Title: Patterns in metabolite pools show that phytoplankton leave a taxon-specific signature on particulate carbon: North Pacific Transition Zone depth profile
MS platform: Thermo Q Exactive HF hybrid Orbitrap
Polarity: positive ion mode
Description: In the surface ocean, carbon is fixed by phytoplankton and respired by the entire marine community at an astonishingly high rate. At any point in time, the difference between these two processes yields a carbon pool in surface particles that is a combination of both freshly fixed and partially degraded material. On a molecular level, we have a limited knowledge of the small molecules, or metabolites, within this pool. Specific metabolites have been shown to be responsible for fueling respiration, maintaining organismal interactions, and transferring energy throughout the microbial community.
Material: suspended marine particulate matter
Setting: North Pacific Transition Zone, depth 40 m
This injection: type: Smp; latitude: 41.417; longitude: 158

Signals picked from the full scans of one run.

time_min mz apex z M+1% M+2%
10.02 155.010 4.6e6 1 4 -
10.02 193.089 7.1e5 1 13 -
10.02 196.037 5.5e5 - - -
10.04 98.985 2.2e6 - - -
10.04 140.011 1.2e6 - - -
10.04 172.037 9.3e5 - - -
10.05 271.129 4.4e5 - - -
10.07 63.027 1.8e6 - - -
10.10 162.113 3.2e7 1 7 1
10.11 114.055 4.4e5 - - -
10.13 136.047 5.6e6 - - -
10.13 160.133 2.6e6 1 10 -
10.14 135.047 7.2e8 1 6 5
10.14 179.074 3.4e6 1 8 4
10.14 63.027 2.8e6 - - -
10.14 135.454 6.0e5 - - -
10.14 62.019 5.9e5 - - -
10.14 73.029 4.5e5 - - -
10.14 120.024 4.5e5 - - -
10.16 209.092 6.0e5 - - -
10.16 61.011 4.1e5 - - -
10.17 146.118 7.9e7 1 8 -
10.19 129.066 6.2e7 1 5 -
10.19 134.643 6.4e5 - - -
10.20 83.061 1.1e7 1 5 -
10.20 84.081 9.4e5 - - -
10.20 100.040 8.8e5 - - -
10.20 144.102 7.1e5 - - -
10.22 130.063 4.4e5 - - -
10.23 102.128 2.4e6 - - -
10.25 88.113 8.1e6 1 6 -
10.29 236.149 2.6e7 1 11 1
10.29 95.061 6.9e5 - - -
10.29 165.133 5.7e5 - - -
10.31 148.106 2.2e6 1 12 -
10.37 212.095 8.0e7 1 7 5
10.37 246.097 7.1e6 1 11 1
10.37 104.071 9.0e5 1 4 -
10.41 195.077 4.0e6 1 10 -
10.41 165.058 7.4e5 1 8 6
10.43 151.042 1.2e6 1 5 4
10.43 170.048 6.1e5 - - -
10.46 149.063 8.0e5 1 8 -
10.47 159.077 1.6e6 1 6 -
10.49 272.134 1.3e6 1 9 3
10.49 255.108 4.5e5 1 11 -
10.54 259.129 4.0e6 1 13 1
10.57 134.081 1.0e7 1 5 -
10.58 289.139 1.0e6 1 14 -
10.58 90.092 4.5e5 - - -
10.60 145.061 8.2e6 1 5 1
10.64 176.128 3.3e7 1 9 -
10.64 135.047 2.4e7 1 6 5
10.64 132.102 8.1e6 1 7 -
10.64 87.092 2.7e6 - - -
10.64 146.118 2.2e6 - - -
10.64 129.066 1.7e6 1 6 -
10.64 162.113 1.2e6 - - -
10.64 101.071 1.1e6 - - -
10.64 138.055 9.3e5 1 6 -
10.64 76.076 8.2e5 - - -
10.64 155.082 6.3e5 - - -
10.64 111.092 5.6e5 - - -
10.64 236.149 4.7e5 - - -
10.66 90.055 4.5e6 1 4 -
10.68 189.076 1.3e6 1 8 -
10.68 329.134 1.0e6 1 15 -
10.74 192.123 1.1e6 1 9 2
10.74 395.048 3.9e5 - - -
10.77 74.097 3.5e6 1 5 -
10.77 175.108 8.9e5 1 8 -
10.77 391.053 8.1e5 - - -
10.77 420.550 4.3e5 - - -
10.79 338.050 2.8e6 - - -
10.79 554.057 2.5e6 - - -
10.79 448.051 1.1e6 - - -
10.79 419.552 6.2e5 - - -
10.79 195.069 5.3e5 - - -
10.80 252.144 1.1e7 1 11 1
10.80 717.061 9.5e6 - - -
10.80 553.059 3.1e6 - - -
10.80 552.060 3.0e6 - - -
10.80 340.047 2.3e6 - - -
10.80 551.062 2.3e6 - - -
10.80 555.056 1.5e6 - - -
10.80 116.118 1.3e6 - - -
10.80 550.063 1.2e6 - - -
10.80 872.077 1.1e6 - - -
10.80 874.074 1.0e6 - - -
10.80 871.078 6.4e5 - - -
10.80 604.065 5.3e5 - - -
10.80 186.160 5.0e5 - - -
10.82 104.107 2.0e8 1 6 -
10.82 711.070 1.8e7 1 17 -
10.82 709.073 9.0e6 1 16 -
10.82 714.065 3.3e6 - - -
10.82 716.062 1.9e6 - - -
10.82 194.104 1.5e6 - - -
10.82 336.053 1.4e6 - - -
10.82 873.075 1.2e6 - - -
10.82 875.072 1.0e6 1 71 -
10.82 60.082 7.3e5 - - -
10.82 105.104 7.1e5 - - -
10.82 87.092 5.4e5 - - -
10.82 101.108 5.4e5 - - -
10.82 870.080 4.6e5 - - -
10.83 73.077 8.7e5 - - -
10.83 85.077 5.8e5 - - -
10.83 130.098 4.7e5 - - -
10.83 121.068 4.3e5 - - -
10.83 128.118 3.9e5 - - -
10.85 71.061 1.1e6 - - -
10.85 60.064 8.0e5 - - -
10.85 86.072 4.1e5 - - -
10.93 247.058 1.2e6 1 7 -
10.95 117.055 5.6e5 - - -
10.96 87.092 9.3e5 - - -
11.01 713.067 2.2e7 - - -
11.01 715.064 1.7e7 - - -
11.01 719.058 4.0e6 1 7 32
11.01 707.076 2.0e6 - - -
11.01 177.044 2.0e6 - - -
11.01 446.054 2.0e6 1 26 -
11.01 179.041 1.9e6 - - -
11.01 444.057 1.5e6 1 42 -
11.01 607.060 1.1e6 1 63 49
11.01 499.057 1.0e6 - - -
11.01 605.063 9.7e5 - - -
11.01 342.044 9.5e5 - - -
11.01 606.062 9.1e5 - - -
11.01 497.060 8.3e5 - - -
11.01 285.047 8.0e5 - - -
11.01 393.050 8.0e5 - - -
11.01 718.059 7.9e5 - - -
11.01 501.054 7.3e5 - - -
11.01 181.038 6.8e5 - - -
11.01 418.553 6.8e5 - - -
11.01 117.055 6.5e5 1 7 -
11.01 339.048 5.9e5 - - -
11.01 287.044 5.3e5 - - -
11.01 283.050 5.2e5 - - -
11.01 442.060 5.0e5 - - -
11.01 417.555 4.5e5 - - -
11.01 877.070 4.4e5 - - -
11.01 603.066 3.9e5 - - -
11.01 549.065 3.8e5 - - -
11.02 556.054 9.1e5 1 46 -
11.04 179.074 8.8e6 1 8 5
11.09 132.077 3.2e7 1 4 -
11.09 347.145 1.8e7 1 15 2
11.09 245.113 1.2e7 1 10 1
11.09 120.066 2.1e6 1 4 2
11.09 198.011 7.2e5 1 8 -
11.09 269.105 6.2e5 1 16 -
11.09 74.061 4.2e5 - - -
11.10 212.095 4.8e7 1 7 5
11.10 230.096 8.8e5 1 11 5
11.10 250.129 3.9e5 1 9 -
11.12 90.056 1.0e7 1 4 -
11.12 176.092 9.3e6 1 8 1
11.12 234.077 1.8e6 - - -
11.12 242.115 9.8e5 1 8 -
11.12 130.086 7.5e5 1 7 -
11.13 62.061 1.7e7 1 3 -
11.13 93.074 3.9e6 1 3 -
11.13 273.148 8.1e5 - - -
11.13 101.071 5.3e5 - - -
11.15 159.077 8.5e5 1 8 -
11.16 139.018 9.3e5 - - -
11.16 190.108 4.7e5 1 12 7
11.18 156.077 7.8e6 1 6 5
11.18 110.072 2.4e6 1 6 4
11.18 111.069 1.8e6 1 5 -
11.18 148.043 1.5e6 1 6 4
11.18 102.128 7.7e5 - - -
11.18 294.155 7.2e5 1 13 -
11.18 129.066 5.4e5 - - -
11.18 186.124 4.4e5 1 11 -
11.19 258.110 1.2e8 1 9 1
11.19 157.074 6.4e6 1 6 -
11.19 429.138 3.4e6 1 18 9
11.19 104.107 3.3e6 1 6 -
11.19 336.088 1.8e6 1 9 3
11.19 184.073 1.1e6 1 7 -
11.19 61.040 5.8e5 - - -
11.19 515.213 5.6e5 1 16 -
11.21 280.092 3.0e6 1 9 2
11.21 469.198 6.8e5 1 18 -
11.22 76.076 4.1e5 - - -
11.24 193.053 6.0e6 1 8 5
11.28 195.069 1.1e6 1 7 3
11.31 312.041 7.4e5 1 5 -
11.34 275.124 1.5e6 1 12 2
11.36 218.139 3.1e6 1 10 1
11.41 169.986 4.9e5 - - -
11.42 275.071 1.3e6 1 9 5
11.45 332.076 7.3e5 1 10 -
11.45 190.108 6.9e5 1 10 5
11.47 193.053 1.8e6 1 8 5
11.47 206.102 1.4e6 1 9 -
11.50 171.113 1.4e6 - - -
11.50 148.004 7.6e5 - - -
11.51 132.102 9.4e5 - - -
11.51 126.066 7.1e5 - - -
11.53 95.061 2.6e6 1 6 1
11.53 132.066 2.4e6 1 6 -
11.56 303.119 1.6e7 1 13 2
11.56 140.047 1.0e6 1 4 -
11.56 251.037 9.1e5 - - -
11.56 104.071 6.6e5 - - -
11.56 120.066 4.3e5 - - -
11.58 209.048 1.8e7 1 8 4
11.58 167.049 1.2e6 - - -
11.59 143.049 6.9e5 - - -
11.59 88.113 6.7e5 - - -
11.61 126.022 1.9e7 1 2 4
11.65 102.128 2.4e6 1 7 -
11.67 372.190 1.8e6 - - -
11.68 110.027 8.9e5 - - -
11.72 147.076 4.4e7 1 6 1
11.72 130.050 2.9e7 1 5 1
11.72 84.045 4.9e6 1 5 -
11.72 171.076 2.6e6 1 8 -
11.72 125.071 4.9e5 - - -
11.72 358.164 4.0e5 1 19 -
11.75 377.146 1.8e6 - - -
11.76 282.118 3.3e6 1 10 2
11.76 169.058 6.9e5 1 6 -
11.76 588.234 5.3e5 1 6 9
11.79 333.129 2.9e7 1 14 2
11.84 133.061 2.5e6 1 5 -
11.84 155.043 6.5e5 1 5 -
11.85 259.031 2.4e6 1 7 9
11.85 179.074 1.4e6 1 9 5
11.85 281.012 4.5e5 1 8 7
11.87 90.055 1.1e7 1 3 -
11.91 86.061 1.5e6 1 5 -
11.93 104.071 9.0e6 1 5 -
11.93 87.045 1.3e6 1 4 -
11.94 88.113 4.3e6 - - -
11.97 118.061 7.8e6 1 3 -
12.05 415.122 4.8e5 - - -
12.08 106.050 2.5e6 1 4 -
12.08 319.114 5.5e5 1 14 -
12.11 148.060 1.6e6 1 6 -
12.18 353.056 4.5e6 1 11 2
12.18 348.070 3.5e6 1 10 2
12.18 234.077 2.4e6 - - -
12.18 564.144 1.4e6 1 19 5
12.18 375.038 5.5e5 1 13 -
12.18 370.052 4.4e5 1 15 -
12.19 76.040 1.0e7 1 2 -
12.19 246.156 3.5e6 1 10 -
12.19 559.159 1.1e6 1 21 5
12.19 117.066 5.5e5 - - -
12.21 64.016 4.4e5 - - -
12.24 118.087 8.6e6 - - -
12.24 87.092 5.6e6 - - -
12.24 101.071 2.6e6 1 3 -
12.24 147.076 2.5e6 - - -
12.24 124.087 1.1e6 - - -
12.24 135.048 1.1e6 - - -
12.24 258.110 1.1e6 - - -
12.24 126.022 9.7e5 - - -
12.24 111.092 9.5e5 - - -
12.24 126.103 8.1e5 - - -
12.24 97.076 7.8e5 - - -
12.24 132.077 7.3e5 - - -
12.24 98.072 7.0e5 - - -
12.24 179.074 6.9e5 - - -
12.24 90.092 6.7e5 - - -
12.24 103.087 6.7e5 - - -
12.24 89.071 5.8e5 - - -
12.24 76.076 5.8e5 - - -
12.24 102.067 5.8e5 - - -
12.24 99.056 5.2e5 - - -
12.24 113.071 4.8e5 - - -
12.24 125.071 4.8e5 - - -
12.24 129.102 4.5e5 - - -
12.24 88.076 4.2e5 - - -
12.24 127.087 4.1e5 - - -
12.24 245.113 4.1e5 - - -
12.24 113.108 4.0e5 - - -
12.24 75.056 3.9e5 - - -
12.27 216.063 9.4e5 - - -
12.27 238.045 4.6e5 - - -
12.28 399.145 9.8e5 1 18 4
12.30 175.071 3.5e6 1 7 -
12.30 218.150 6.6e5 1 10 -
12.30 159.077 4.3e5 1 6 -
12.31 285.145 1.4e6 2 25 -
12.31 176.103 6.8e5 1 7 -
12.50 259.031 8.6e5 1 8 8
12.50 308.116 8.0e5 1 14 5
12.52 184.073 1.8e7 1 5 1
12.52 372.190 6.4e5 - - -
12.53 377.146 2.2e6 - - -
12.53 588.234 5.9e5 1 10 -
12.53 274.069 3.8e5 - - -
12.55 502.217 4.4e5 - - -
12.55 248.161 3.9e5 1 12 -
12.56 171.076 1.1e6 1 8 -
12.58 148.060 5.2e7 1 5 1
12.58 130.050 1.1e7 1 5 1
12.58 84.045 6.1e6 1 6 -
12.58 102.055 2.3e6 1 5 -
12.58 359.148 5.9e5 - - -
12.58 336.096 4.7e5 1 11 -
12.61 175.083 7.7e5 1 5 -
12.64 192.024 5.4e5 1 7 -
12.69 439.143 8.6e5 1 19 4
12.69 206.055 5.3e5 1 6 -
12.70 162.076 1.1e6 1 7 -
12.78 250.051 4.0e5 - - -
12.80 134.045 4.3e6 - - -
12.80 178.009 9.1e5 1 4 -
12.80 88.040 4.3e5 - - -
12.94 104.107 9.7e5 - - -
13.02 262.151 3.9e5 1 10 -
13.22 232.141 8.6e5 1 8 -
13.27 273.148 4.5e5 1 11 -
13.50 62.061 9.8e6 1 3 -
13.56 87.092 6.7e6 - - -
13.56 101.071 2.7e6 1 4 -
13.56 112.087 1.5e6 - - -
13.56 111.092 1.2e6 - - -
13.56 126.103 1.2e6 - - -
13.56 98.072 1.1e6 - - -
13.56 130.098 1.0e6 - - -
13.56 97.077 9.0e5 - - -
13.56 85.077 8.9e5 - - -
13.56 103.087 8.4e5 - - -
13.56 102.067 6.8e5 - - -
13.56 117.066 5.8e5 - - -
13.56 89.071 5.5e5 - - -
13.56 113.071 5.4e5 - - -
13.56 129.102 5.4e5 - - -
13.56 127.087 5.3e5 - - -
13.56 156.991 5.3e5 - - -
13.56 75.056 4.7e5 - - -
13.56 115.087 4.4e5 - - -
13.56 113.108 4.2e5 - - -
13.56 142.098 4.0e5 - - -
13.56 128.082 3.9e5 - - -
13.56 140.082 3.9e5 - - -
13.64 175.144 5.1e5 1 10 -
13.81 312.041 6.3e5 - - -
13.81 180.044 3.9e5 - - -
14.05 296.046 4.7e5 1 5 -
14.15 128.954 5.2e5 - - -
14.15 97.992 4.3e5 - - -
14.34 139.018 1.5e6 - - -
14.35 203.150 9.2e5 1 9 -
14.43 61.040 8.7e5 - - -
14.48 116.144 1.9e6 1 7 -
14.52 593.003 1.2e7 1 8 23
14.52 363.015 1.1e7 - - -
14.52 478.009 9.9e6 1 5 18
14.52 707.997 8.3e6 1 13 28
14.52 230.995 5.0e6 - - -
14.52 822.991 3.3e6 1 30 32
14.52 250.017 2.3e6 - - -
14.52 365.011 1.5e6 - - -
14.52 575.977 1.1e6 - - -
14.52 765.494 8.9e5 - - -
14.52 880.488 7.7e5 - - -
14.52 232.991 4.9e5 - - -
14.52 249.020 4.8e5 - - -
14.52 250.026 4.7e5 - - -
14.54 133.028 3.4e7 1 0 5
14.54 248.022 2.5e7 - - -
14.54 460.983 8.6e5 1 5 19
14.57 766.493 6.6e5 - - -
14.57 650.501 6.0e5 - - -
14.57 87.092 4.7e5 - - -
14.58 881.487 5.8e5 - - -
14.97 265.003 5.6e5 - - -
14.98 250.988 4.9e6 - - -
14.98 268.014 5.3e5 - - -
15.17 355.934 8.0e5 - - -
15.22 353.936 1.8e6 1 5 -
15.42 189.160 6.2e5 1 11 -
15.55 235.913 1.1e6 1 6 -
16.41 168.596 4.1e5 2 25 -
17.03 170.068 1.3e6 1 2 -
17.17 130.086 9.4e5 1 6 -
17.20 147.113 1.8e6 - - -
17.27 87.092 1.2e6 - - -
17.27 111.092 6.6e5 - - -
17.27 126.103 4.2e5 - - -
17.67 95.061 1.3e6 - - -
17.67 296.046 7.7e5 - - -
17.67 126.066 3.9e5 - - -
17.75 517.178 7.8e5 1 22 5
17.78 62.061 5.5e6 1 3 -
17.86 175.119 2.4e7 1 7 -
17.89 112.087 6.4e5 - - -
18.03 61.040 9.7e5 - - -
18.82 142.939 5.2e5 - - -
19.45 257.933 5.7e5 - - -
19.45 262.888 4.4e5 - - -
19.87 164.921 4.3e5 - - -
20.49 234.077 6.5e5 - - -
20.74 139.018 1.9e6 - - -
20.74 180.044 3.8e5 - - -
21.08 97.992 7.0e5 1 2 -
21.08 202.922 4.4e5 - - -
21.65 74.097 2.7e6 - - -
21.67 144.928 1.1e6 1 2 -
21.95 102.128 8.3e5 - - -
21.96 105.043 5.1e6 - - -
21.98 85.077 2.8e7 - - -
21.98 102.092 5.6e6 - - -
